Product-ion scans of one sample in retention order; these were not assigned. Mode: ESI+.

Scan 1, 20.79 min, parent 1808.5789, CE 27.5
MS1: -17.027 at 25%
135.1166|17
149.1325|11
161.1333|7
163.1481|14
247.2423|13
263.2376|13
265.2537|31
295.2414|9
339.2914|20
575.5074|14
576.5115|10
577.5185|48
578.5240|25
599.5058|24
601.5206|97
602.5240|23
603.5364|100
604.5403|36
627.5359|32
629.5542|40
651.5385|16
652.5406|16

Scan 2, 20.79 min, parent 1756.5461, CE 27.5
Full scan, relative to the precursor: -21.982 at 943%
121.1010|10
123.1168|10
133.1011|12
135.1169|16
203.1798|11
239.2375|12
263.2372|15
265.2538|9
339.2890|13
427.0187|9
499.7206|9
551.5066|12
575.5073|63
577.5191|92
578.5286|23
599.5105|11
601.5223|100
603.5330|66
627.5436|10
670.2833|10
992.9353|11
1705.2555|13

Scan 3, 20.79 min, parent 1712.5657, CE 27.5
570.5489|12
575.5032|12
576.5111|8
577.5200|8
597.4869|16
598.4897|13
599.5012|14
600.5042|6
601.5198|29
602.5267|6
603.5364|20
623.5034|10
624.5066|10
853.7277|38
854.7312|62
855.7343|26
879.7433|58
880.7477|100
881.7506|40
905.7606|10
906.7629|16
907.7653|7

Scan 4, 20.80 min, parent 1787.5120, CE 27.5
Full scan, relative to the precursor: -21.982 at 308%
135.1166|10
265.2535|14
576.5111|13
577.5174|18
578.5251|12
599.5013|21
600.5087|10
601.5189|48
602.5244|59
603.5298|66
604.5377|45
605.5421|21
629.5483|14
673.5254|11
879.7475|28
880.7469|18
903.7479|12
905.7572|22
929.7602|100
930.7628|55
955.7726|19
956.7896|11

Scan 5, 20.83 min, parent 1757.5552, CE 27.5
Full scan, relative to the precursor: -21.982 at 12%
121.1016|8
123.1172|8
135.1172|8
137.1328|4
149.1329|5
239.2376|5
245.2272|4
247.2428|4
263.2377|11
265.2532|14
339.2908|9
575.5052|47
576.5092|14
577.5208|44
578.5251|12
599.5056|13
600.5097|4
601.5208|100
602.5242|36
603.5364|62
604.5395|20
627.5364|6

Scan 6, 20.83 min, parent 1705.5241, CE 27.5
121.1016|6
123.1171|7
135.1173|6
137.1329|4
239.2375|9
245.2269|4
263.2379|10
265.2532|9
313.2740|5
339.2911|4
549.4893|18
550.4933|7
551.5048|22
552.5084|8
575.5052|100
576.5083|39
577.5205|58
578.5241|24
601.5206|51
602.5239|24
603.5357|14
604.5401|6

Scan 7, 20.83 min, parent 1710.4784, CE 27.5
551.5058|3
573.4891|4
575.5064|14
576.5068|5
577.5212|9
578.5255|3
597.4872|21
598.4920|8
599.5028|11
600.5068|3
601.5225|6
602.5276|3
603.5370|3
623.5023|14
624.5079|5
827.7206|4
853.7279|74
854.7316|42
879.7435|100
880.7474|66
905.7597|17
906.7606|11

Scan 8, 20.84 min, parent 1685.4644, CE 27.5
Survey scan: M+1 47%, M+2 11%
549.4851|7
551.5003|6
571.4727|7
575.5020|19
576.5182|6
577.5226|11
597.4900|29
598.4941|5
599.5025|10
600.5082|8
601.5227|9
623.5031|17
624.5085|10
625.5190|7
827.7081|39
828.7162|25
853.7278|89
854.7307|59
879.7432|100
880.7488|63
905.7607|32
906.7615|25

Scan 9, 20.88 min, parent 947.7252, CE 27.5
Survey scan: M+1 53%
91.9532|14
182.0541|4
380.2690|4
407.8097|4
575.5037|5
597.4833|10
599.5040|9
623.5025|12
626.9885|4
879.5896|6
879.7443|100

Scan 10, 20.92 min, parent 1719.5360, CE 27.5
123.1169|12
135.1163|15
239.2398|16
278.3929|13
280.9437|12
313.2755|19
339.2919|20
345.2699|14
563.5073|62
575.5062|89
576.5087|36
577.5204|100
578.5181|26
589.5212|46
590.5330|17
591.5413|25
601.5222|47
602.5219|21
603.5384|43
604.5364|23
738.3291|15
1116.3662|21

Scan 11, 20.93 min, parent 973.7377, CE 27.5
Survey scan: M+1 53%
81.0704|6
91.9509|41
360.9207|5
482.3450|5
571.5911|5
580.8995|5
599.5016|9
603.5416|6
621.4813|6
625.5237|10
627.5231|6
649.5157|9
905.7626|100
921.4985|5

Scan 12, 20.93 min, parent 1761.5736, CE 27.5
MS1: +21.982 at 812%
124.0948|15
135.1165|20
181.9098|20
244.3843|20
512.0950|34
577.5208|43
578.5289|39
579.5330|32
601.5267|39
602.5239|59
603.5343|100
905.7666|49
1307.1598|29

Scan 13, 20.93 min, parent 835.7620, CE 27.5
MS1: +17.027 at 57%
70.9298|16
91.9481|30
91.9545|60
124.0133|17
184.0738|21
696.8849|20
835.7597|100

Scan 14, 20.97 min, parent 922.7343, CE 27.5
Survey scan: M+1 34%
67.0546|52
69.0703|49
81.0703|72
83.0856|60
83.8960|29
91.9495|83
91.9547|36
95.0860|100
97.1015|33
109.1019|60
123.1174|39
178.1490|38
194.9175|34
262.7326|37
295.7714|32
380.6965|32
540.9337|33
541.5275|42
577.5184|59
775.3054|36

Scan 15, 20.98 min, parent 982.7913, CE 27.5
74.0964|30
91.9530|85
95.0861|41
121.1014|36
184.0746|58
213.0977|28
220.7481|35
297.1636|30
362.3018|33
461.8828|31
514.3865|32
544.3639|32
699.4877|31
738.6642|32
982.7890|100

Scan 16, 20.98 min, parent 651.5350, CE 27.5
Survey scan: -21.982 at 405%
52.9427|36
55.0548|38
68.0397|34
83.0862|44
91.9534|100
95.0858|53
109.9499|43
158.8345|50
229.2044|47

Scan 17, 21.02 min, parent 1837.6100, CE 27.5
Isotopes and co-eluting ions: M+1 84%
131.3324|36
136.8804|30
149.7916|33
180.2309|38
187.7747|33
237.1833|38
257.0465|44
502.8505|48
603.5433|100
724.3255|57
752.1036|53
1183.3732|59

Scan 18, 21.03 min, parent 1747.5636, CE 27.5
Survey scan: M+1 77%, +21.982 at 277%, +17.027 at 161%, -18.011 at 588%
142.1725|18
151.8604|14
153.7989|15
197.7355|20
575.1226|24
577.5212|100
589.5173|43
591.5384|43
600.8380|23
603.5388|91

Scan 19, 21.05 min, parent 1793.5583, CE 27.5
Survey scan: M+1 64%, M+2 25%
265.2538|3
577.5167|6
599.5056|5
600.5118|3
603.5354|25
604.5432|9
606.5424|3
623.5042|3
624.5074|3
625.5182|32
626.5185|10
629.5549|6
651.5367|7
653.5483|3
881.7599|32
882.7596|17
907.7746|100
908.7785|60
931.7767|7
932.7751|12
933.7885|66
934.7905|36

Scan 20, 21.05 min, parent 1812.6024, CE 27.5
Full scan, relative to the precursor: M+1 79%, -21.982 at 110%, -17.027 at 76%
128.8815|12
133.1016|11
135.1171|26
145.0996|12
181.2202|12
245.9361|14
265.2535|20
339.2904|42
499.4867|17
577.5212|68
603.5348|100
604.5417|26
605.5555|39
631.5739|29
968.2048|20
1202.8274|23

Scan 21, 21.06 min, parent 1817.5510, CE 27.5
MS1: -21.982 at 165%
145.9809|8
151.4734|9
165.7032|10
170.8337|10
190.5112|10
206.1622|10
258.3761|12
266.0644|12
603.5387|21
604.5411|24
605.5472|21
625.5195|22
881.7649|29
907.7740|33
908.7857|28
931.7775|39
932.7852|31
957.7933|100
958.7974|61
1146.8545|20

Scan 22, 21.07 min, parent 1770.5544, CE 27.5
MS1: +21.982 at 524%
414.1479|4
578.5268|5
599.5087|6
600.5084|7
603.5363|10
604.5425|20
605.5431|10
625.5185|20
626.5215|30
627.5278|18
628.5306|6
682.3554|5
695.6639|5
881.7596|19
882.7613|53
883.7682|61
884.7666|31
907.7745|28
908.7797|80
909.7833|100
910.7870|41
935.7994|8

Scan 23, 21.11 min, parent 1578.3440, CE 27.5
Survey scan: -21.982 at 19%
351.2322|2
577.5178|13
599.5020|12
603.5391|5
625.5156|10
881.7595|100

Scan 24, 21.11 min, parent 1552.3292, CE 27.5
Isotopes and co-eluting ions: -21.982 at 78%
145.1995|3
174.4488|3
215.1240|4
370.8598|4
442.0147|6
516.9316|6
551.5009|5
577.5219|17
599.5057|17
604.5338|6
605.5465|7
726.6519|5
822.7491|6
855.7442|100

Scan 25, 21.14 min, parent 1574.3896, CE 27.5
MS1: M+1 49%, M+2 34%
109.1012|7
121.1011|6
123.1167|4
135.1163|6
137.1328|3
221.2253|3
239.2377|5
242.0569|3
247.2426|4
250.7784|3
265.2537|13
310.0863|3
388.0914|3
575.5079|7
577.5209|100
578.5247|54
579.5416|6
603.5370|54
604.5417|28
605.5534|4
1047.8181|4
1125.0046|4

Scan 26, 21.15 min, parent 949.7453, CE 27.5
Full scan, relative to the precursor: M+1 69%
67.0548|2
81.0703|3
91.9508|22
95.0862|3
97.9677|3
97.9736|5
186.0811|3
229.8887|3
428.8919|3
534.5830|3
577.5208|12
586.3933|2
599.5012|18
603.5319|5
625.5157|10
755.6756|3
881.5929|5
881.7606|100

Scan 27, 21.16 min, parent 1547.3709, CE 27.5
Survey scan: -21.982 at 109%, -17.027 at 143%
110.4437|6
119.8961|6
137.1323|7
170.3014|6
170.5692|6
265.2533|8
431.0121|9
486.8076|9
551.5079|43
567.4282|11
576.1213|10
577.5205|100
636.3289|11
768.1369|12
911.8691|11

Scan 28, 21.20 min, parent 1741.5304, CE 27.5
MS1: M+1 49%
164.8010|6
200.7510|8
259.6238|7
270.6830|9
385.3040|8
577.5291|10
599.5044|14
607.7294|10
625.5220|17
881.7589|100
882.7618|56
907.7651|18
908.7773|12
1124.7560|11

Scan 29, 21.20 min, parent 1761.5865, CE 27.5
140.9742|19
373.0096|28
493.8297|28
577.5206|100
601.5333|32
603.5378|95
649.8775|30
669.1874|28
1306.4402|37

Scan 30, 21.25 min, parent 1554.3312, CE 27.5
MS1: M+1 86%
180.3056|5
224.8745|5
231.9132|5
241.9418|6
382.9056|6
556.6852|8
577.5247|8
599.5060|9
881.7573|100

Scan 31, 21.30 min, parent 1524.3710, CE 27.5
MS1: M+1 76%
109.9974|33
112.5569|31
125.0432|33
205.4305|36
245.3840|34
277.3469|41
334.3261|41
551.5078|56
577.5165|100
626.1017|41
845.4454|42
900.0500|45
1092.4919|50
1137.3820|41
1188.3668|39

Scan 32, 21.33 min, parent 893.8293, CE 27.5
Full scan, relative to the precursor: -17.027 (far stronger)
67.0545|34
69.0701|54
71.0858|61
81.0700|79
83.0859|59
85.1014|65
91.9504|78
95.0859|100
97.1015|62
109.1018|69
265.0565|32
302.8351|30
388.1033|30
458.3188|31
478.8856|30
577.5149|43
578.5267|44
579.5286|46
593.5414|86
594.5491|64
619.5644|45
620.5678|78

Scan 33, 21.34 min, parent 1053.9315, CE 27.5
86.0967|5
125.0004|6
184.0740|100
241.2529|5
445.0633|5
577.2727|5
605.8752|4
608.7795|4

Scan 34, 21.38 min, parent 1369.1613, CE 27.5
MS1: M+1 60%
135.1174|2
147.1173|3
161.1330|4
327.2300|89
327.2700|3
328.2332|23
369.3526|6
370.3578|3
695.5754|99
696.5790|100
696.7021|3

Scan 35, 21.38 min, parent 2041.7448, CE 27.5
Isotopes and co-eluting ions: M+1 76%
327.2302|42
328.2331|3
332.8362|2
369.3535|7
370.3564|4
536.0504|3
695.5762|100
696.5780|26
844.9014|3
1257.1094|2

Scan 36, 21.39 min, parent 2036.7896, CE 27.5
147.1167|10
153.6942|2
160.9604|2
161.1324|11
175.1484|4
179.7913|3
189.1635|4
191.6090|3
199.6020|3
201.1658|3
203.1806|5
215.1799|3
229.1958|4
243.2111|6
257.2269|4
287.2750|5
369.3524|100
370.3571|12
569.1457|4
1022.3900|4
1095.4524|4

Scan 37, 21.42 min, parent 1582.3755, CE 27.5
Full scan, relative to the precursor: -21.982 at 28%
112.4472|8
115.3406|8
120.8875|9
159.1699|9
168.3184|11
197.7724|12
237.8759|12
260.0345|14
310.3116|17
385.8207|15
605.5516|25
869.4772|19
883.7721|38
884.7838|32
909.7883|94
910.7982|100
1370.6951|17

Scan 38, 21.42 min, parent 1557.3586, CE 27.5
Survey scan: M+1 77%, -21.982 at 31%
109.8874|10
131.9825|11
138.7924|10
146.2929|10
156.9755|12
157.9663|12
185.3816|14
201.8898|13
498.7681|16
507.0403|19
883.7742|100
884.7792|98

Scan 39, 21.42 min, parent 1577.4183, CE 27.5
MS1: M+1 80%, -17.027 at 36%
109.0917|12
202.7411|20
520.1763|28
603.5425|27
605.5518|100
611.1970|24
636.6062|31
665.9973|29
712.1376|26
1322.0203|31

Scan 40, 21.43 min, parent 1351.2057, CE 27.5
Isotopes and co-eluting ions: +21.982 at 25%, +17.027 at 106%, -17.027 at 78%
183.0715|22
312.2411|31
369.3516|100
530.1158|28
641.3698|28

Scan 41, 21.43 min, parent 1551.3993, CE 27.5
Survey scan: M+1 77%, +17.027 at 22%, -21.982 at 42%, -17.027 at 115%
136.1975|40
141.6837|54
258.1535|54
285.0238|56
331.0592|67
461.9975|77
475.6456|78
507.5230|82
579.5447|69
790.5717|81
1134.2374|100
1171.1445|84
1235.4984|83
1258.0842|84

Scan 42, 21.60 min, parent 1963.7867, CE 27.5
135.1172|7
147.1172|10
149.1328|4
161.1329|10
175.1486|6
189.1642|4
203.1799|3
215.1800|4
219.2112|2
229.1955|2
233.2269|4
243.2112|6
247.2428|3
257.2268|3
259.2424|3
273.2585|2
287.2740|4
369.3526|100
370.3558|13

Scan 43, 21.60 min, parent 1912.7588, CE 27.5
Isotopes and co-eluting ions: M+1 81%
133.1020|3
135.1171|7
147.1172|10
149.1328|4
161.1329|11
175.1485|6
179.1805|2
189.1642|4
203.1799|3
215.1801|4
217.1960|2
229.1956|2
233.2269|3
243.2110|6
247.2427|3
257.2267|3
259.2423|4
273.2590|2
287.2740|4
369.3524|100
370.3557|16

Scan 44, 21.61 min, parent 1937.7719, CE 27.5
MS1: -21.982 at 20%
135.1174|7
147.1172|10
149.1328|4
161.1329|12
163.1480|2
175.1487|6
189.1643|4
203.1804|4
215.1796|4
219.2111|2
229.1953|3
233.2265|4
243.2114|7
247.2425|3
257.2269|3
259.2429|3
273.2585|2
287.2738|3
369.3524|100
370.3556|15

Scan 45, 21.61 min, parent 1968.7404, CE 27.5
303.2301|35
304.2339|3
329.2454|3
369.3522|9
370.3562|8
371.3590|3
671.5758|100
672.5790|30
697.5925|8
698.5941|2

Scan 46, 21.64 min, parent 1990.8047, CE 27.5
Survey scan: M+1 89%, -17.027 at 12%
147.1173|11
149.1321|3
161.1330|12
175.1484|5
189.1640|4
203.1794|3
215.1800|4
229.1953|3
233.2271|4
243.2113|7
247.2420|3
257.2263|3
259.2429|4
273.2581|3
287.2748|3
369.3523|100
370.3557|15

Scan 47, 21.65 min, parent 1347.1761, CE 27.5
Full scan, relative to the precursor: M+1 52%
95.0865|4
109.1022|3
135.1181|3
144.1291|3
144.9535|3
147.1178|6
149.1339|4
161.1345|4
303.2304|29
304.2332|11
329.2460|85
330.2492|28
369.3535|10
370.3580|7
371.3589|3
671.5760|47
672.5792|44
697.5911|99
697.7145|3
698.5953|100
762.4666|3
1207.3696|3

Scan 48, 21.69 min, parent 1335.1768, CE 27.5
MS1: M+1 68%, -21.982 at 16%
149.1328|8
303.2296|100
304.2334|22
329.2467|66
355.7981|10
369.3544|19
522.5768|9
585.1450|9
641.8300|10
671.5775|84
672.5800|78
685.5944|82
686.5937|57
697.5958|79
698.5964|85
960.5940|9
1140.8110|10

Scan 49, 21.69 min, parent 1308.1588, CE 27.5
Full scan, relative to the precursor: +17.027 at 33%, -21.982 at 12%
91.9520|14
95.0858|3
123.1167|3
147.1169|5
149.1326|3
291.2307|5
303.2302|49
329.2450|15
369.3519|8
370.3566|5
371.3618|6
398.3849|3
424.0539|4
455.1175|3
505.2480|3
659.5735|7
671.4638|5
671.5764|100
685.5917|4
697.5899|26
1052.7362|3
1072.6135|3

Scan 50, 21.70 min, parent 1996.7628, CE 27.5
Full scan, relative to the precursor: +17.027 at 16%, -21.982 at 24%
149.1328|10
303.2301|34
304.2358|7
329.2464|36
369.3537|26
370.3591|16
371.3640|10
383.3681|9
397.3858|21
398.1811|7
398.3899|12
608.7811|7
671.5743|100
672.5791|31
673.5889|9
685.5863|9
697.5916|92
698.5908|40
699.6094|22
990.2977|10
1043.8054|9
1768.7369|10

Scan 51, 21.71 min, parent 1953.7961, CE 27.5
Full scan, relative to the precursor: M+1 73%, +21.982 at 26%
135.1166|9
147.1167|11
149.1326|4
161.1325|13
175.1487|7
179.0941|4
189.1644|5
233.2267|4
243.2118|8
257.2258|6
259.2438|5
291.2701|4
349.7838|3
369.3526|100
369.3982|7
370.3552|29
383.3696|9
397.3836|6
557.8010|4
597.2784|4
776.9761|5
937.2245|4

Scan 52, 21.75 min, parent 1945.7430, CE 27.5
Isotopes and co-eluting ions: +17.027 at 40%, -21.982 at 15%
189.1488|10
227.6783|10
249.9287|11
300.4592|11
303.2282|24
304.2304|11
307.5285|10
329.2463|20
369.3563|25
507.4094|13
507.4884|14
567.9316|13
659.5872|13
671.5759|100
672.5814|38
673.5900|22
685.6000|19
697.5858|18
755.9004|15
779.6422|16
856.2456|14
1240.8726|14

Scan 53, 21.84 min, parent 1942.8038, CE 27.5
142.2353|8
147.1174|12
161.1328|9
249.0630|11
369.3523|100
426.4044|14
475.4531|16
992.4999|18

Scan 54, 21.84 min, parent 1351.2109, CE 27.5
108.1165|20
161.1337|26
194.0156|22
213.2734|26
283.2702|23
369.3528|100
370.3574|41
389.1963|27
436.2452|24
699.6019|46
700.6056|48
729.7417|24

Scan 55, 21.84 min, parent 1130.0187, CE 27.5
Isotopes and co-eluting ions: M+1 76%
86.0903|32
91.9493|100
91.9547|70
677.0102|44

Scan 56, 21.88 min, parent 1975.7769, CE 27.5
147.1171|5
149.1322|3
161.1327|6
175.1487|4
189.1634|2
203.1794|2
215.1793|2
233.2258|2
243.2122|3
259.2417|2
305.2458|38
306.2486|2
369.3524|54
370.3551|16
371.3594|7
673.5912|100
674.5945|21

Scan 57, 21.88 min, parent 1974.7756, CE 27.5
147.1173|17
148.1204|5
149.1331|6
161.1328|17
162.1363|6
175.1485|8
189.1645|4
203.1806|4
215.1803|5
233.2278|5
243.2105|7
244.2154|5
257.2274|4
259.2429|4
273.2591|4
287.2743|5
305.2456|30
369.3525|100
370.3558|90
371.3589|28
372.3625|8
673.5913|87

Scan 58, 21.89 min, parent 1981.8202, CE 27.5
147.1173|17
148.1200|6
149.1324|6
161.1331|18
162.1357|7
175.1488|10
189.1638|5
215.1791|6
233.2262|6
243.2112|8
257.2266|5
259.2414|6
260.2468|5
287.2731|5
305.2461|25
312.2903|12
369.3525|100
370.3557|93
371.3593|35
372.3625|7
673.5911|88
680.6367|34

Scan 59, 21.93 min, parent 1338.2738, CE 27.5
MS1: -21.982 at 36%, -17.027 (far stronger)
299.3371|13
305.2460|40
312.2890|41
328.1548|14
369.3511|18
370.3549|15
673.5891|38
680.6359|100
687.6019|41
1050.4646|14

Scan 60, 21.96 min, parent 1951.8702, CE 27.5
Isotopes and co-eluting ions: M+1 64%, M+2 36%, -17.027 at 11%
135.1172|6
147.1173|10
149.1329|4
161.1329|11
175.1486|6
189.1643|3
203.1800|4
215.1801|4
229.1955|3
233.2269|4
243.2113|5
247.2431|2
257.2267|3
259.2425|4
287.2747|3
305.2458|8
306.2491|3
369.3526|100
370.3558|16
673.5916|13
674.5955|17
675.5997|6

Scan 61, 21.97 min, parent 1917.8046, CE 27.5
133.1015|2
135.1172|7
147.1172|10
149.1329|4
161.1330|11
175.1486|6
179.1800|2
189.1642|4
203.1799|4
215.1800|4
217.1959|2
219.2111|2
229.1956|2
233.2271|4
243.2113|6
247.2426|3
257.2269|3
259.2426|4
273.2584|2
287.2741|4
369.3527|100
370.3557|15

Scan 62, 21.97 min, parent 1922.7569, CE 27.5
135.1165|2
147.1171|4
161.1331|4
175.1487|3
279.2302|13
305.2460|42
306.2493|3
369.3527|22
370.3567|11
371.3596|5
647.5751|26
648.5789|6
673.5916|100
674.5956|28
688.6012|2

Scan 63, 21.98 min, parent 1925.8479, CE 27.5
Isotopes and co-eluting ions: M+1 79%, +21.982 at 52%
135.1172|8
147.1173|11
149.1329|4
161.1329|11
175.1485|6
189.1643|4
215.1799|4
233.2271|4
243.2112|6
257.2276|4
259.2429|4
279.2301|5
287.2737|4
305.2458|13
306.2501|4
369.3525|100
370.3557|18
647.5750|5
648.5790|6
673.5911|22
674.5945|26
675.5994|12

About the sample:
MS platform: Thermo Q Exactive Orbitrap
This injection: run type: pooled QC; chromatography: Reversed phase; Thermo Acclaim C30 (150 x 2.1mm,3um); material: Blood (plasma)
Dataset: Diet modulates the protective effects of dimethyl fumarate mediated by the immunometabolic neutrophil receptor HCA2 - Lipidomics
